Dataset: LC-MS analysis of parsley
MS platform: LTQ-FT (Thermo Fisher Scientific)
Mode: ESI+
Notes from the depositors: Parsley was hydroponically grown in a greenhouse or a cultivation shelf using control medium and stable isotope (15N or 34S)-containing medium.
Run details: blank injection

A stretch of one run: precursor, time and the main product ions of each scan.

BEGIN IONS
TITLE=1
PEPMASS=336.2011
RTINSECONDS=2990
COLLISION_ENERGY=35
115.0934 24
122.9303 100
169.0049 27
243.0350 20
251.0969 42
273.1075 28
290.9457 27
300.8542 32
317.9495 84
318.7355 83
END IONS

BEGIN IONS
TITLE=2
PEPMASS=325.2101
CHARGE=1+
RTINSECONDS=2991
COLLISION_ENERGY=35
267.1440 3
268.2874 66
269.2805 100
278.8744 5
307.1714 10
END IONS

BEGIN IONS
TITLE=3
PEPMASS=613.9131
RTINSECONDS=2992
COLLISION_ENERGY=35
357.1949 25
511.6584 58
525.2589 100
553.9448 58
564.5439 34
568.1111 28
577.8345 62
595.1439 25
596.1074 32
597.4811 28
END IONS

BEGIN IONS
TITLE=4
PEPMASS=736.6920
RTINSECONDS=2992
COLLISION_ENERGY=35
539.6143 21
560.8356 25
621.2534 62
681.9456 30
690.3845 20
692.7383 50
700.8853 49
719.2344 100
END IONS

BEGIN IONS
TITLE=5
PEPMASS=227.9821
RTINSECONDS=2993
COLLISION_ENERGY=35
186.8393 100
207.1725 4
209.1662 6
210.0600 17
211.1516 6
END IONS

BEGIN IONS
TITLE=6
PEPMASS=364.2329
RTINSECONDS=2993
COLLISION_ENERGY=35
122.9067 43
124.9642 16
168.9344 46
232.2778 12
251.1681 39
283.1688 14
301.3188 11
319.0143 19
346.0881 100
347.1176 42
END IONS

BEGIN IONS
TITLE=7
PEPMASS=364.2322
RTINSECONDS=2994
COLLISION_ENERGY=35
114.9984 23
122.9732 19
169.1552 74
233.0240 33
251.2060 31
300.9866 42
304.2078 15
318.6954 19
346.2209 100
347.2827 29
END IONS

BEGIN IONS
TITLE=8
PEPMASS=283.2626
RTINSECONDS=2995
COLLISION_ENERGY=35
94.9845 29
108.9145 12
123.0297 15
135.1013 25
148.9916 12
177.0565 15
185.1477 11
247.2479 35
265.1706 100
267.1446 10
END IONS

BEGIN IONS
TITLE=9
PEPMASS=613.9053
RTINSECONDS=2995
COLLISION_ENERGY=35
435.3119 36
466.2624 44
471.9797 26
484.4063 23
497.3614 20
554.5768 24
573.1044 24
578.1916 19
595.2668 74
596.0174 100
END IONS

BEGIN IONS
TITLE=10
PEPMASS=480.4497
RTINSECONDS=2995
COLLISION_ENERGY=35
195.2352 30
240.9295 34
325.9719 16
361.2020 29
421.3701 16
423.4481 24
434.0913 22
437.9592 32
459.9919 26
462.1930 100
END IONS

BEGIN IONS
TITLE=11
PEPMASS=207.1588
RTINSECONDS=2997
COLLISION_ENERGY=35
89.0198 25
133.0538 47
145.0557 35
151.0026 100
165.9171 3
189.1600 8
END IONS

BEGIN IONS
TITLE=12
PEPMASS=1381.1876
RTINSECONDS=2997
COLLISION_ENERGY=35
1322.3706 100
1362.9224 82
END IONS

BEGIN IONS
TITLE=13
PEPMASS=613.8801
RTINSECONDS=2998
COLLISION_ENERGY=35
352.8817 38
476.4717 33
542.1611 38
554.3958 86
567.4103 64
568.0740 100
571.1161 39
595.6076 90
596.5468 85
597.9601 28
END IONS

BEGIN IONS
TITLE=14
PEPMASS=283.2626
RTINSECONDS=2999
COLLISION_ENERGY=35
94.9869 24
109.0620 9
123.1549 10
135.0793 16
149.0057 12
151.1250 9
163.1724 9
177.0808 7
247.2332 37
265.1856 100
END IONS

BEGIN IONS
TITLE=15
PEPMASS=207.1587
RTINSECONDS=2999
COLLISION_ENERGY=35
88.8961 21
132.9729 44
145.0224 31
151.0143 100
189.0562 9
END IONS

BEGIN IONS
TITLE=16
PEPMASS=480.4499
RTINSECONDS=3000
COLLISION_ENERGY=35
267.2137 20
285.1292 11
341.0930 19
398.0868 10
417.0031 11
424.6990 14
426.8777 18
430.7878 17
462.3562 100
463.3873 14
END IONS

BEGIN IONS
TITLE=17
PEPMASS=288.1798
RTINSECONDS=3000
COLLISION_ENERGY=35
112.9938 20
176.9256 20
207.0574 20
242.0249 50
243.0037 52
246.7829 45
252.8504 53
256.0863 27
270.1178 100
270.9768 95
END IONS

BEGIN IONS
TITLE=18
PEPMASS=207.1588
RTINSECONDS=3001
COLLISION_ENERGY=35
88.9303 20
133.0596 57
145.0217 34
151.0726 100
189.0128 9
END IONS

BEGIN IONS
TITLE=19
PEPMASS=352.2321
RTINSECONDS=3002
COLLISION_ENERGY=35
110.9452 13
112.9030 21
125.0703 19
199.0779 15
222.1738 15
293.3175 12
294.2281 13
316.0125 14
334.2357 100
334.9837 12
END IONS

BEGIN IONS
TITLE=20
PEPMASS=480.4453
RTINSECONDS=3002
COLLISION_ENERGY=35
195.0525 29
271.0443 25
309.3599 22
333.3088 26
336.3378 23
421.4995 27
434.2951 18
445.3506 32
449.6937 21
463.4911 100
END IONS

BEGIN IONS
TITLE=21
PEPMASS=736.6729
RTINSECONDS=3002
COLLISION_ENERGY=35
466.0285 9
495.4446 11
616.0434 25
699.8347 73
703.3910 23
718.1938 100
END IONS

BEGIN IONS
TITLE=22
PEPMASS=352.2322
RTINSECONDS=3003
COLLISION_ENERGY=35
112.9824 5
122.9980 14
125.0322 7
171.1340 5
293.0483 6
306.3806 5
307.0921 4
316.7455 5
334.1720 100
335.2885 15
END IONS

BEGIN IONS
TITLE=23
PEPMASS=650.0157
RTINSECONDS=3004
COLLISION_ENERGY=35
307.8730 36
522.2250 27
546.1207 23
559.2686 57
572.3586 67
604.8935 27
632.4609 16
634.4446 100
END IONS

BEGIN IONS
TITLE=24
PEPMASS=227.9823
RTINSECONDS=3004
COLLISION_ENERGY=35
168.9305 7
186.8831 100
193.0787 6
209.2026 10
210.1231 11
211.1033 6
END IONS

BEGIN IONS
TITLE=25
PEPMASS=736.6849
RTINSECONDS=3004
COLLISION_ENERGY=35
562.2772 12
565.9904 17
567.4421 8
594.9807 15
617.9468 10
632.3034 7
639.3924 40
700.3754 59
711.7546 13
718.3120 100
END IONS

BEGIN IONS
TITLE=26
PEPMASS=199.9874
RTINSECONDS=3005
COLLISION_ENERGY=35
84.1183 3
158.8282 100
181.0188 4
END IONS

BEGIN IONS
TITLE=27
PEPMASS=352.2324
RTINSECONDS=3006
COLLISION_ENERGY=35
108.9474 4
255.1293 6
287.9305 4
288.8438 19
306.0689 9
311.1035 9
324.1215 6
324.8653 4
334.1955 100
335.1397 10
END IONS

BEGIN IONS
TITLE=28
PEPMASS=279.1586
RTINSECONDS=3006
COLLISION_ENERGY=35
149.0708 34
166.8824 10
204.8305 100
221.2321 21
233.1738 5
235.0667 4
238.1261 4
243.2170 5
261.2527 28
270.0345 4
END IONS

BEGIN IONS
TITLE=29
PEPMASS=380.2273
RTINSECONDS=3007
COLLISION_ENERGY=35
149.1139 17
316.9670 17
334.3185 15
336.3350 15
344.2885 26
345.1977 17
348.0821 26
362.3740 100
363.1808 27
371.9623 19
END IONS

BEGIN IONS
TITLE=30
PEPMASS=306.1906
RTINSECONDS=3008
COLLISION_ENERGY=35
204.2056 11
242.9974 31
257.2486 15
260.0904 17
261.2294 14
265.0146 34
271.1180 14
282.9893 12
288.0758 100
289.0648 95
END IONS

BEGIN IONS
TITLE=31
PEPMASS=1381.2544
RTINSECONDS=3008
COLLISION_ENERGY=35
1292.4977 100
END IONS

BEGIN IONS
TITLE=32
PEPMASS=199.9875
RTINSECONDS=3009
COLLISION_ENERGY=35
158.9014 100
182.1187 5
END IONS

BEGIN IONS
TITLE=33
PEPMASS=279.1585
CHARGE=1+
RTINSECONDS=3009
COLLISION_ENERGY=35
125.0379 6
148.9945 44
191.0279 6
204.9623 100
221.1572 11
225.0673 8
233.0729 7
235.0580 8
261.1105 26
261.7988 7
END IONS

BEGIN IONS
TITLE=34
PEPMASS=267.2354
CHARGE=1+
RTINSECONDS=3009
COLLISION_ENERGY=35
109.0564 12
123.0645 11
168.8883 16
209.0768 31
211.0119 15
231.2142 10
234.9348 10
249.1336 100
250.1570 24
251.1134 10
END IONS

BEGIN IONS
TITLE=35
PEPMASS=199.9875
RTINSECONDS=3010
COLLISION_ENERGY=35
80.9785 4
158.8357 100
182.1659 6
183.1056 3
END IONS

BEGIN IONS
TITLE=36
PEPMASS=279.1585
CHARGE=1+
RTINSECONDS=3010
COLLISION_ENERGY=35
149.0413 35
166.9612 10
175.1637 5
204.9685 100
219.0716 5
221.1621 10
235.1349 6
237.1904 7
243.1773 6
261.0829 36
END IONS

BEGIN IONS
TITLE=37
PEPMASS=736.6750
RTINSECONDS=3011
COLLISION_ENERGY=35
302.1693 40
450.0151 13
462.1429 70
633.0922 16
637.9774 13
677.6136 14
718.5511 100
719.4661 52
END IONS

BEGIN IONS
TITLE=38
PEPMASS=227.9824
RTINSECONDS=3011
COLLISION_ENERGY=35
142.9283 4
186.9530 100
191.2009 5
193.1851 7
209.0444 8
210.1571 13
END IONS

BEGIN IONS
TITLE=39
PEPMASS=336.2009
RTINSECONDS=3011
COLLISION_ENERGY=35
114.9332 17
123.0108 32
169.0490 31
251.1454 36
261.1584 13
272.9833 20
290.8547 13
292.8753 15
318.1903 100
318.9238 48
END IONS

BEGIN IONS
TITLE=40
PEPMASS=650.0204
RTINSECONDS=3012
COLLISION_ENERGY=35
281.0991 45
414.2645 13
487.3051 19
557.9449 60
586.4372 30
588.7950 16
593.2850 28
612.2291 20
633.1671 100
640.2352 28
END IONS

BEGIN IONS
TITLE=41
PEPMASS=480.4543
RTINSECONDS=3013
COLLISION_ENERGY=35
240.9400 20
307.3161 30
391.1295 28
393.2788 30
439.0447 20
441.2389 26
462.1966 100
463.1903 86
465.9458 20
468.5051 27
END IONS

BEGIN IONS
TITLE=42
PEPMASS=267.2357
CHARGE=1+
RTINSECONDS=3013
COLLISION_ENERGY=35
123.0902 16
169.0448 42
179.0801 23
206.9861 20
209.1056 36
210.9347 14
225.1554 19
249.0333 100
250.0841 33
251.0020 25
END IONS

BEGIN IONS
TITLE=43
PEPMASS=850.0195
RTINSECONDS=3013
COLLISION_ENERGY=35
685.6490 42
803.8906 100
END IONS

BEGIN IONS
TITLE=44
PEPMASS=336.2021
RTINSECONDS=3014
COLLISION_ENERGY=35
115.0190 33
123.0618 70
154.9659 11
168.9665 19
251.2973 16
259.0612 12
290.8973 27
292.9626 12
318.1539 100
318.8794 66
END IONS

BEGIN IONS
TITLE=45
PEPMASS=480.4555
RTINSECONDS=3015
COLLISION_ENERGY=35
195.1568 23
265.3218 18
293.0573 19
306.9682 67
310.2943 19
383.2582 18
433.8150 36
436.6677 18
459.9892 19
462.5672 100
END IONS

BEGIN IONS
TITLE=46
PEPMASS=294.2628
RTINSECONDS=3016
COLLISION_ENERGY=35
100.9430 5
248.9911 100
251.0016 3
253.0820 10
276.0752 22
276.9615 9
END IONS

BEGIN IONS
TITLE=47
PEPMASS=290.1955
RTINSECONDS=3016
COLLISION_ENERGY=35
169.0770 5
172.0902 6
184.9393 4
226.8841 31
244.0247 15
244.9847 11
248.8355 4
255.0701 13
272.1068 37
272.9649 100
END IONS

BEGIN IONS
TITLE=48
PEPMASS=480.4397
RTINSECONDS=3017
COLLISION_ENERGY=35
155.1649 30
179.0338 30
209.2096 16
267.2262 20
307.2137 100
444.9342 29
462.7331 56
463.4471 28
468.5020 26
471.5648 17
END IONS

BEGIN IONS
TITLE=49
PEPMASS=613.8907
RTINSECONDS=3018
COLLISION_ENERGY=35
301.0335 12
357.8295 15
365.0209 21
395.3312 24
471.3213 11
492.8065 23
555.7795 37
565.4763 14
595.2828 47
596.2228 100
END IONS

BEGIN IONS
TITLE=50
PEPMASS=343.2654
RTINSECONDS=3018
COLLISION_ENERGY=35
255.1873 5
307.3609 4
325.2098 100
END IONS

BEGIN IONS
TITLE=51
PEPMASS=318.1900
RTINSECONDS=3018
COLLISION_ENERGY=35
130.0787 7
136.8724 9
169.1098 11
197.0590 8
255.0585 21
272.9411 46
282.8706 26
296.7194 15
300.2509 100
301.0609 53
END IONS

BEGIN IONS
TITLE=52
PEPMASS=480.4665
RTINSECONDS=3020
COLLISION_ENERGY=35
307.2227 100
349.1252 24
390.3698 21
395.3932 18
439.1592 13
444.0490 14
445.1235 14
462.2235 50
463.0944 17
465.9565 15
END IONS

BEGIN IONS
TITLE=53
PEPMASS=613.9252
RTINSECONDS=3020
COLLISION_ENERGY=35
223.1854 34
311.0886 26
339.9757 14
372.9858 19
416.3060 50
432.1696 23
519.7664 100
549.2946 14
584.3386 41
596.1108 40
END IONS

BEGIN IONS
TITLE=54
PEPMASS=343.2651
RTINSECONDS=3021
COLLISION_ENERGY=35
255.1631 4
307.1698 4
325.3152 100
END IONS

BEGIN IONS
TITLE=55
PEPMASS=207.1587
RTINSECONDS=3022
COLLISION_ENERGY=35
88.9662 25
100.9697 4
132.9468 54
145.0664 35
151.0796 100
189.0281 10
END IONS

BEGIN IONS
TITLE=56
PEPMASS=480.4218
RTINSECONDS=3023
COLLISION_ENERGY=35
275.2542 17
293.3617 80
307.2839 84
315.2279 30
326.1411 16
417.0245 32
449.2248 25
457.5581 47
462.1696 100
463.2226 100
END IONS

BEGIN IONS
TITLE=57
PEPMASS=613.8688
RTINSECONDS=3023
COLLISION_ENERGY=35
221.0821 31
303.3629 52
398.9858 48
404.2982 77
474.1641 64
507.5605 36
515.8769 100
551.1902 29
568.6363 28
595.7202 46
END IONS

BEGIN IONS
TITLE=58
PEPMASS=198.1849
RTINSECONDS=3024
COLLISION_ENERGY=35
68.9117 43
80.9867 51
83.0552 83
92.9410 43
94.9841 44
96.9693 100
100.0380 37
107.0708 61
111.0343 36
120.9527 67
END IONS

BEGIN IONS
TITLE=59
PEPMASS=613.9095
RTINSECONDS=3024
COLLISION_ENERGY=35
221.1153 68
223.1629 70
299.0999 28
343.0267 23
365.9624 57
526.4160 22
581.0954 27
596.0270 63
596.7495 100
605.8080 74
END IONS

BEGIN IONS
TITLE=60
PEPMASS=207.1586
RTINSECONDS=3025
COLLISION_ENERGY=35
89.0004 19
133.0671 50
144.9421 30
150.9188 100
189.0263 10
END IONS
